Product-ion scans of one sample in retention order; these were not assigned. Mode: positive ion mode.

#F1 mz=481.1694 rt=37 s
86.0952 (2), 132.0821 (2), 171.0784 (2), 186.0964 (3), 206.0821 (2), 279.1452 (2), 423.1575 (2), 479.1862 (2), 479.2150 (3), 481.1684 (100)

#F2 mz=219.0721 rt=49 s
90.9503 (10), 142.0385 (12), 146.0412 (11), 147.0963 (10), 159.0569 (10), 168.0568 (30), 181.0560 (10), 190.0683 (30), 217.1116 (11), 219.0710 (100)

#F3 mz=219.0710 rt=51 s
119.0852 (7), 139.0495 (9), 145.0234 (7), 148.0583 (8), 168.0524 (26), 172.0834 (7), 178.0535 (8), 181.0674 (11), 190.0701 (33), 219.0725 (100)

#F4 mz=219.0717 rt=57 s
111.0855 (10), 120.0770 (9), 121.0636 (9), 136.0776 (8), 146.0397 (14), 159.0527 (14), 168.0566 (35), 190.0706 (36), 215.1110 (10), 219.0708 (100)

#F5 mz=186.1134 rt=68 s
83.0881 (12), 86.0586 (5), 110.0688 (5), 117.9803 (8), 118.9442 (7), 126.0915 (100), 135.0847 (5), 151.1028 (7), 163.9397 (9), 186.1108 (94)

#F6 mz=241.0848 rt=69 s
85.0263 (11), 127.0745 (10), 151.0309 (12), 181.0649 (16), 183.0789 (11), 187.0292 (10), 190.0727 (22), 203.0733 (27), 212.0828 (37), 241.0861 (100)

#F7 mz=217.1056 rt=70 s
102.9310 (11), 111.0507 (16), 148.0590 (17), 151.9447 (11), 175.9787 (11), 181.0903 (12), 188.0704 (10), 205.0083 (12), 205.9867 (14), 217.1038 (100)

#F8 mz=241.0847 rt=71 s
139.0540 (10), 161.0663 (21), 168.0549 (20), 181.0618 (24), 190.0708 (45), 203.0757 (39), 207.0552 (10), 212.0825 (38), 239.1406 (7), 241.0847 (100)

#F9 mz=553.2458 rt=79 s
152.0749 (4), 323.1057 (4), 330.1045 (4), 437.2346 (12), 450.1569 (5), 495.2445 (16), 496.2453 (6), 533.2376 (4), 551.2937 (4), 553.2458 (100)

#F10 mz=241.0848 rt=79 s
139.0522 (13), 148.0605 (9), 159.0474 (8), 168.0532 (12), 181.0626 (25), 190.0695 (48), 203.0781 (37), 212.0829 (30), 218.0816 (10), 241.0843 (100)

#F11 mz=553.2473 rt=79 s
84.0837 (2), 121.0827 (3), 351.1898 (3), 364.1198 (2), 419.6852 (3), 437.2397 (5), 495.2376 (12), 496.2454 (4), 532.1891 (3), 553.2499 (100)

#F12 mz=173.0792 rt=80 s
120.9757 (12), 131.9262 (23), 144.0027 (25), 149.9414 (29), 150.0151 (32), 150.0522 (21), 156.1029 (33), 167.0510 (20), 167.9588 (16), 173.0763 (100)

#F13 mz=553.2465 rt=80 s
187.1137 (4), 237.0670 (4), 271.9970 (4), 373.4121 (4), 422.0873 (5), 437.2352 (5), 438.2511 (4), 495.2404 (48), 535.1479 (4), 553.2462 (100)

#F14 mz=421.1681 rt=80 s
84.0797 (11), 86.0961 (8), 138.0916 (6), 159.0976 (6), 189.0556 (6), 230.1342 (6), 317.9533 (7), 333.1568 (7), 419.1641 (9), 421.1672 (100)

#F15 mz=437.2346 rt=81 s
95.0849 (2), 159.0756 (2), 225.0858 (2), 251.0681 (3), 289.0307 (3), 352.0346 (3), 392.1483 (3), 435.1872 (7), 435.2325 (5), 437.2381 (100)

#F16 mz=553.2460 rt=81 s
181.0514 (4), 234.0726 (4), 288.0801 (4), 399.1361 (4), 437.2427 (7), 473.0003 (4), 495.2397 (14), 496.2723 (4), 518.1721 (4), 553.2458 (100)

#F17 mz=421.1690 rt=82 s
181.1650 (9), 188.0799 (10), 189.0938 (9), 199.1095 (10), 213.1070 (11), 217.1554 (8), 230.0119 (9), 363.1680 (13), 419.2389 (10), 421.1731 (100)

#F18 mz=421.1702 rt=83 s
153.0673 (8), 209.0570 (9), 238.0941 (8), 272.1287 (10), 305.1516 (13), 328.0503 (9), 374.0967 (8), 393.9690 (8), 419.2350 (12), 421.1676 (100)

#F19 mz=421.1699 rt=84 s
84.0831 (12), 86.0941 (13), 117.0763 (12), 163.1470 (13), 190.0875 (12), 198.0865 (12), 205.0944 (19), 306.1648 (17), 347.0589 (11), 421.1673 (100)

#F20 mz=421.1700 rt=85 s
100.0762 (21), 122.0631 (13), 129.0727 (13), 215.1080 (18), 257.0811 (17), 298.0634 (12), 363.1549 (13), 395.2507 (12), 402.1741 (18), 421.1683 (100)

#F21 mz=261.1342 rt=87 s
104.0564 (23), 138.1156 (18), 139.0594 (24), 183.1509 (22), 216.1348 (20), 217.0460 (22), 225.0907 (35), 227.1114 (17), 237.0651 (18), 261.1308 (100)

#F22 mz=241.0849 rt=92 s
75.0647 (10), 84.9613 (11), 168.0584 (14), 181.0651 (26), 212.0853 (17), 218.0078 (16), 221.0389 (10), 221.0803 (12), 233.0695 (16), 241.0831 (100)

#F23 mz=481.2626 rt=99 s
129.1029 (3), 137.0732 (2), 308.1541 (2), 343.0982 (2), 356.7543 (2), 386.0957 (2), 401.0430 (2), 462.9983 (2), 479.2041 (2), 481.2631 (100)

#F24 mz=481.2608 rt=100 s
84.0816 (2), 120.0806 (2), 200.9722 (2), 205.0991 (2), 289.1726 (3), 337.1081 (2), 428.8409 (2), 460.1279 (2), 479.2591 (2), 481.2591 (100)

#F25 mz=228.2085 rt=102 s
117.9881 (17), 128.0529 (24), 147.0928 (15), 148.9716 (14), 154.0658 (29), 163.9641 (18), 167.0715 (15), 181.0773 (76), 199.0860 (100), 209.0711 (14)

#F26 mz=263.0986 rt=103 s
103.0407 (10), 181.0658 (16), 190.0699 (16), 195.0538 (8), 203.0761 (47), 212.0818 (30), 219.0940 (10), 225.0890 (21), 234.0992 (9), 263.1001 (100)

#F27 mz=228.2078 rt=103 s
145.9288 (26), 154.0665 (47), 159.9679 (25), 163.9421 (38), 170.9707 (18), 181.0887 (36), 181.9520 (18), 186.9554 (34), 199.0871 (100), 209.0699 (38)

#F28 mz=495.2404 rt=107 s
110.0726 (6), 132.9883 (4), 156.9755 (4), 205.1331 (5), 247.0232 (5), 304.9934 (5), 356.1686 (5), 437.2326 (16), 447.1866 (5), 495.2417 (100)

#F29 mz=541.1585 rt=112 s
205.0193 (52), 248.0352 (44), 263.1079 (30), 351.1082 (31), 378.0584 (34), 425.1500 (32), 438.1280 (88), 439.1213 (61), 483.1449 (45), 539.2702 (100)

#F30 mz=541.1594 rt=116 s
86.0956 (13), 179.0024 (15), 275.0723 (17), 293.0738 (25), 336.0977 (19), 351.1097 (13), 360.2249 (13), 438.1215 (21), 539.2661 (45), 541.1573 (100)

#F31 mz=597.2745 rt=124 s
152.0723 (3), 185.0645 (4), 217.1189 (3), 232.0961 (3), 258.0478 (3), 481.2594 (5), 520.3490 (3), 539.2636 (29), 540.2752 (8), 597.2706 (100)

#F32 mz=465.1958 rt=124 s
103.0450 (6), 112.0908 (5), 115.0565 (5), 159.0692 (5), 208.0855 (5), 229.0502 (5), 324.0896 (5), 407.1909 (24), 463.2167 (7), 465.1981 (100)

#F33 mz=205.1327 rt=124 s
86.0955 (10), 150.0622 (9), 163.0303 (7), 170.0647 (8), 178.1194 (28), 181.9413 (7), 194.0837 (7), 196.1109 (7), 196.1300 (14), 205.1324 (100)

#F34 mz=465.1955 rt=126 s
119.0496 (7), 140.0365 (4), 261.1260 (4), 349.1852 (6), 407.1949 (9), 428.1600 (4), 450.1718 (4), 462.1673 (6), 462.2366 (10), 465.1957 (100)

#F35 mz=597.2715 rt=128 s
134.0681 (1), 188.0751 (1), 481.2652 (6), 539.2649 (23), 540.1536 (2), 540.2653 (6), 541.2757 (3), 581.2617 (2), 594.1442 (2), 597.2719 (100)

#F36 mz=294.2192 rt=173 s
81.0329 (6), 102.0582 (6), 122.0954 (6), 168.1094 (6), 234.1367 (6), 236.1501 (8), 271.2166 (100), 271.7177 (56), 272.2179 (6), 294.2189 (33)

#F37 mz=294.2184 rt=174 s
123.1153 (5), 135.1174 (5), 195.0762 (7), 236.1413 (7), 271.2172 (100), 271.7172 (35), 272.1880 (8), 272.2197 (12), 286.2029 (9), 294.2171 (30)

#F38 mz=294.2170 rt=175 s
102.0522 (5), 123.1138 (7), 157.1091 (5), 192.1144 (5), 215.1548 (6), 236.1498 (7), 271.2155 (100), 271.7176 (33), 272.1766 (6), 294.2148 (41)

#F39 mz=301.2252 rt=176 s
86.0959 (12), 128.0675 (4), 210.1857 (5), 236.1509 (4), 278.2223 (100), 278.7245 (45), 279.2266 (5), 292.2180 (8), 292.7203 (6), 301.2268 (52)

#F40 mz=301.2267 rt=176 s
86.0968 (6), 236.1492 (3), 269.2166 (3), 278.2238 (100), 278.7263 (39), 279.2240 (6), 283.1765 (2), 292.2232 (7), 299.1408 (3), 301.2263 (42)

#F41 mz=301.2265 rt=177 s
81.0697 (1), 86.0959 (3), 266.2516 (2), 278.1800 (2), 278.2246 (100), 278.7254 (30), 279.2249 (7), 292.2242 (9), 299.1398 (2), 301.2274 (38)

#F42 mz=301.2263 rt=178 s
95.0856 (7), 142.0845 (5), 210.1876 (5), 252.2288 (5), 266.2497 (4), 278.2231 (100), 278.7246 (29), 279.2274 (10), 292.2221 (6), 301.2249 (30)

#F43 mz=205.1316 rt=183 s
95.0851 (9), 107.0508 (9), 110.0706 (16), 112.1215 (12), 129.1013 (10), 166.0863 (14), 178.1259 (16), 183.1462 (10), 185.8728 (8), 205.1339 (100)

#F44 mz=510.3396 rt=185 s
126.0934 (8), 195.1196 (6), 407.2799 (35), 408.2769 (11), 423.2727 (100), 424.2732 (11), 425.2819 (8), 451.2678 (22), 507.3013 (6), 510.3431 (98)

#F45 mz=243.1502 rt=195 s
105.0677 (10), 121.0979 (14), 144.0764 (9), 144.9843 (11), 151.0276 (10), 183.1528 (10), 213.1014 (16), 214.1086 (10), 229.1443 (11), 243.1479 (100)

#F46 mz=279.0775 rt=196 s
86.0979 (13), 87.0985 (9), 94.0643 (10), 178.0668 (17), 205.0776 (100), 233.0770 (18), 251.0864 (24), 252.0859 (22), 265.1273 (10), 279.0735 (75)

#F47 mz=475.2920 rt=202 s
95.0860 (8), 237.1582 (4), 407.1195 (4), 412.1248 (6), 430.1299 (6), 456.3681 (6), 472.3639 (100), 473.2927 (5), 473.3695 (41), 475.2884 (94)

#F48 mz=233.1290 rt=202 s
94.0638 (9), 146.8898 (9), 162.0835 (14), 163.0866 (17), 174.0892 (9), 176.0921 (9), 190.1087 (10), 190.8447 (8), 191.1181 (20), 233.1312 (100)

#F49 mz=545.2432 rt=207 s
381.1762 (7), 395.1922 (9), 396.2018 (10), 454.1974 (16), 455.2110 (29), 456.2125 (11), 527.2300 (7), 542.3318 (7), 543.3334 (12), 545.2406 (100)

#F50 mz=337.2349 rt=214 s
86.0981 (11), 124.0415 (12), 130.0680 (15), 145.0782 (11), 147.1105 (10), 209.0737 (13), 273.1072 (11), 321.2477 (12), 335.2258 (20), 337.2380 (100)

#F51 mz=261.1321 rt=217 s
77.0044 (17), 81.0690 (11), 123.1157 (11), 128.0643 (19), 192.9585 (15), 196.0714 (16), 216.9921 (5), 259.1742 (17), 261.1305 (100)

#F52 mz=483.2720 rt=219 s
81.0696 (8), 83.0845 (7), 98.9853 (7), 121.1044 (4), 149.1311 (5), 155.0120 (9), 173.0255 (5), 247.0596 (11), 311.2610 (100), 312.2632 (14)

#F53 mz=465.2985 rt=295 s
98.9832 (14), 127.0154 (14), 149.0954 (10), 155.0107 (23), 183.0422 (98), 201.0530 (8), 339.2913 (100), 340.2935 (21), 446.3397 (6), 463.3091 (40)

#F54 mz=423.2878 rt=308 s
83.0845 (5), 95.0873 (5), 98.9847 (29), 131.0879 (4), 133.0878 (4), 155.0109 (100), 165.0897 (8), 183.0430 (82), 221.2269 (5), 421.2461 (5)

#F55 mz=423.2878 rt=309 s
83.0845 (7), 97.1021 (11), 98.9843 (29), 111.1180 (5), 125.1359 (4), 127.0144 (10), 155.0103 (72), 165.0900 (6), 183.0420 (100), 421.1742 (7)

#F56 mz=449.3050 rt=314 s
81.0682 (3), 95.0849 (6), 97.1016 (5), 98.9842 (30), 109.1011 (3), 127.0161 (6), 137.1314 (4), 155.0112 (48), 183.0417 (100), 201.0591 (5)

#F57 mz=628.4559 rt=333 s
87.0445 (10), 89.0583 (12), 102.0668 (8), 221.1369 (9), 247.2030 (8), 291.2284 (8), 356.2249 (14), 374.2324 (17), 610.4424 (7), 628.4565 (100)

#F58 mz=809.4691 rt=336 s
81.0695 (8), 308.2958 (8), 326.3070 (14), 534.5248 (8), 550.5203 (100), 551.5221 (35), 552.5335 (75), 553.5383 (19), 807.5450 (44), 809.4664 (28)

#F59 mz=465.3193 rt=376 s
97.1002 (13), 98.9816 (11), 165.0900 (36), 183.0402 (12), 205.1175 (9), 345.2733 (11), 405.2937 (21), 428.3677 (14), 445.3241 (14), 465.3185 (100)

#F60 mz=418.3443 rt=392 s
109.0620 (6), 137.0601 (76), 138.0659 (17), 150.0668 (6), 163.0756 (10), 177.0932 (45), 191.1083 (13), 400.3358 (24), 401.3387 (7), 418.3445 (100)

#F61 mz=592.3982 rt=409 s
83.0846 (6), 150.0692 (5), 151.0761 (39), 175.0778 (5), 191.1080 (5), 217.0881 (8), 279.2352 (6), 416.3654 (100), 417.3722 (26), 482.3670 (6)

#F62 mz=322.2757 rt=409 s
88.9249 (5), 122.0636 (3), 125.0479 (4), 150.0965 (4), 152.0709 (4), 159.0561 (3), 171.1430 (9), 267.2079 (4), 303.1908 (4), 322.2764 (100)

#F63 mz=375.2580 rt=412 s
85.1003 (8), 89.0065 (37), 115.0207 (18), 124.1184 (11), 143.0163 (100), 161.0259 (20), 188.1302 (8), 189.0601 (37), 282.1435 (8), 373.3799 (8)

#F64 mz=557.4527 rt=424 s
81.0684 (12), 95.0849 (14), 119.0859 (18), 121.1018 (14), 137.1321 (12), 161.1310 (11), 265.2188 (12), 277.2154 (13), 555.4250 (11), 557.4560 (100)

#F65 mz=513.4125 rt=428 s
84.0427 (3), 133.1056 (3), 135.1185 (4), 137.1315 (3), 140.1546 (3), 142.0273 (36), 283.2751 (3), 339.2826 (3), 370.3570 (5), 513.4130 (100)

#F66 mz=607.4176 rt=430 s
81.0695 (6), 140.0818 (6), 235.1368 (8), 276.1607 (9), 337.2046 (5), 427.3198 (6), 547.3998 (9), 604.4728 (5), 605.4417 (12), 607.4242 (100)

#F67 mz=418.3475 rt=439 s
81.0692 (11), 109.1011 (5), 121.0669 (7), 121.1026 (5), 138.0695 (10), 150.0674 (28), 175.0749 (10), 177.0916 (100), 178.0931 (10), 418.3479 (18)

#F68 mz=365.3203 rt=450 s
121.0996 (11), 129.0722 (10), 143.0908 (14), 157.1004 (36), 171.1212 (23), 197.1366 (17), 226.1755 (10), 229.1969 (10), 294.3192 (10), 365.3191 (100)

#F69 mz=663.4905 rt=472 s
95.0865 (5), 163.0713 (5), 363.1666 (5), 421.2666 (8), 536.4983 (15), 538.5176 (8), 576.4608 (12), 577.4561 (6), 661.5185 (5), 663.4910 (100)

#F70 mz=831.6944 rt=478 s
117.0902 (2), 283.2644 (100), 284.2676 (16), 311.2955 (90), 312.2983 (17), 313.3008 (2), 395.3330 (1), 829.6018 (1)

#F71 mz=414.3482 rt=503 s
95.0842 (6), 123.0788 (8), 150.0668 (7), 151.0757 (76), 152.0793 (6), 177.0903 (7), 191.1067 (10), 205.1211 (5), 412.3693 (12), 414.3492 (100)

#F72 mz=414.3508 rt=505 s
123.0846 (4), 124.0870 (4), 149.0973 (3), 150.0703 (6), 151.0770 (57), 152.0827 (6), 191.1048 (8), 205.1228 (5), 412.3646 (4), 414.3508 (100)

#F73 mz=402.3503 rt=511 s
136.0521 (12), 137.0600 (43), 138.0672 (11), 149.0957 (5), 150.0698 (5), 163.0754 (7), 177.0911 (26), 178.0972 (4), 191.1076 (4), 402.3506 (100)

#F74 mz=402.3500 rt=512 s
136.0518 (6), 137.0600 (21), 138.0667 (9), 149.0954 (1), 150.0681 (4), 163.0764 (2), 177.0911 (17), 178.0951 (2), 191.1119 (1), 402.3491 (100)

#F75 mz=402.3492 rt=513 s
121.0647 (2), 136.0518 (6), 137.0601 (24), 138.0677 (8), 150.0676 (4), 163.0754 (2), 177.0908 (19), 178.0947 (2), 191.1072 (2), 402.3495 (100)

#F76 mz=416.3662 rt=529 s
122.0726 (3), 123.0801 (4), 150.0678 (9), 151.0759 (60), 152.0809 (6), 177.0909 (4), 191.1075 (13), 205.1236 (3), 414.3739 (4), 416.3659 (100)

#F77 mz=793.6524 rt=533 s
117.0910 (1), 165.0920 (1), 283.2626 (3), 284.2719 (1), 311.2950 (5), 312.3003 (6), 313.3047 (1), 349.2757 (1), 789.7010 (1), 793.6552 (100)

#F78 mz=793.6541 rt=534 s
284.2624 (1), 285.2693 (1), 311.2956 (5), 312.2979 (4), 313.3105 (1), 405.4104 (1), 449.4359 (2), 450.4521 (1), 509.3764 (1), 793.6530 (100)

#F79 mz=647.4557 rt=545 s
120.0879 (5), 147.1180 (37), 148.1187 (6), 161.1326 (5), 235.0477 (20), 236.0528 (5), 291.1129 (22), 347.1771 (27), 348.1913 (8), 647.4614 (100)

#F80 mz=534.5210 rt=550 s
93.0690 (5), 105.0004 (7), 264.2663 (48), 265.2732 (13), 278.2837 (100), 279.2820 (14), 282.2824 (11), 296.2962 (12), 516.5092 (8), 534.5255 (40)

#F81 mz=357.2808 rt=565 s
77.0392 (17), 95.0860 (20), 121.0984 (14), 135.1207 (14), 147.1163 (29), 149.1330 (13), 159.1237 (13), 163.1498 (17), 248.1706 (13), 357.2828 (100)

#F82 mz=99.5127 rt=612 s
74.9358 (3), 77.9978 (3), 78.9999 (3), 87.0043 (17), 88.0055 (20), 89.0009 (4), 90.9460 (4), 96.0092 (34), 97.0098 (100), 98.0075 (13)

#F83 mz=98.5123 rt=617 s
77.9999 (15), 86.9405 (15), 87.0035 (100), 96.0093 (99), 97.0081 (20)

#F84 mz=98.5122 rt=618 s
77.0020 (11), 87.0042 (100), 88.0172 (10), 88.9502 (4), 95.0110 (21), 95.0327 (11), 96.0096 (79)

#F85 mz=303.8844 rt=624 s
180.8900 (45), 197.8931 (22), 198.8989 (26), 208.8849 (37), 215.9033 (27), 224.8994 (28), 226.8944 (100), 253.8835 (20), 280.8675 (63), 298.8764 (36)

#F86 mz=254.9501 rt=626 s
160.9118 (31), 169.9306 (42), 177.9192 (16), 201.9226 (26), 203.9393 (99), 213.8852 (23), 213.9226 (100), 219.9948 (17), 248.9086 (17), 254.9518 (62)

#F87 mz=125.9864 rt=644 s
84.9336 (13), 84.9595 (100), 86.9345 (12), 92.9478 (14), 102.9477 (25), 102.9761 (11), 114.0232 (13), 125.9880 (5)

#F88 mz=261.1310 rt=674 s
143.9515 (83), 159.0779 (100), 159.9701 (73), 191.9834 (51), 213.0990 (78), 232.9020 (93), 243.1666 (51), 248.9844 (59), 256.8472 (95)

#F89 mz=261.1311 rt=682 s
147.1127 (9), 200.2041 (12), 208.8835 (16), 259.1174 (15), 261.1322 (100)

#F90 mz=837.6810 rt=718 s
175.1311 (1), 233.1741 (1), 311.2980 (13), 312.2967 (7), 313.2992 (2), 405.2882 (1), 681.5233 (1), 833.7184 (3), 834.7514 (1), 837.6796 (100)

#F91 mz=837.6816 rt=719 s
145.0622 (1), 175.1366 (2), 311.2950 (9), 312.2972 (7), 313.2983 (3), 343.2821 (1), 833.7307 (4), 834.6026 (1), 834.7316 (3), 837.6793 (100)

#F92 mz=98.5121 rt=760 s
77.9996 (10), 86.0083 (21), 87.0037 (58), 88.9507 (9), 90.9467 (7), 95.0107 (8), 96.0081 (100)

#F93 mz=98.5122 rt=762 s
74.9344 (6), 76.9346 (8), 78.9982 (10), 86.0086 (18), 86.9135 (12), 87.0044 (94), 90.9478 (19), 96.0091 (100), 97.0089 (35)

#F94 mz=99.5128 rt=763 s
77.9990 (5), 84.9925 (5), 87.0047 (45), 87.0704 (6), 88.0046 (20), 89.0004 (3), 90.9476 (6), 96.0100 (85), 97.0087 (100), 98.0067 (10)

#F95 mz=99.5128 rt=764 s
74.9354 (4), 87.0046 (70), 88.0051 (33), 89.0039 (12), 89.9515 (4), 90.0117 (2), 90.9454 (9), 96.0095 (33), 97.0098 (100), 98.0104 (12)

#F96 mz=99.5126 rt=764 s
77.9998 (5), 87.0043 (38), 88.0068 (6), 90.9477 (8), 96.0091 (100), 97.0097 (81), 98.0069 (11)

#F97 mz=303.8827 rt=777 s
145.8736 (17), 162.8831 (16), 180.8860 (16), 198.9000 (16), 200.8728 (15), 208.8843 (23), 224.8975 (22), 226.8929 (100), 241.8804 (14), 298.8806 (14)

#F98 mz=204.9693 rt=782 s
97.9689 (9), 135.9417 (11), 136.9541 (8), 136.9886 (8), 146.9629 (16), 148.9796 (9), 163.9375 (12), 176.9702 (12), 181.9535 (100), 186.9595 (13)

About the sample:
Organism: Homo sapiens
Acquired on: maXis
This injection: material: feces (swab extract); extract: 90% ethanol
Study: AMG 500 09202016
Tags: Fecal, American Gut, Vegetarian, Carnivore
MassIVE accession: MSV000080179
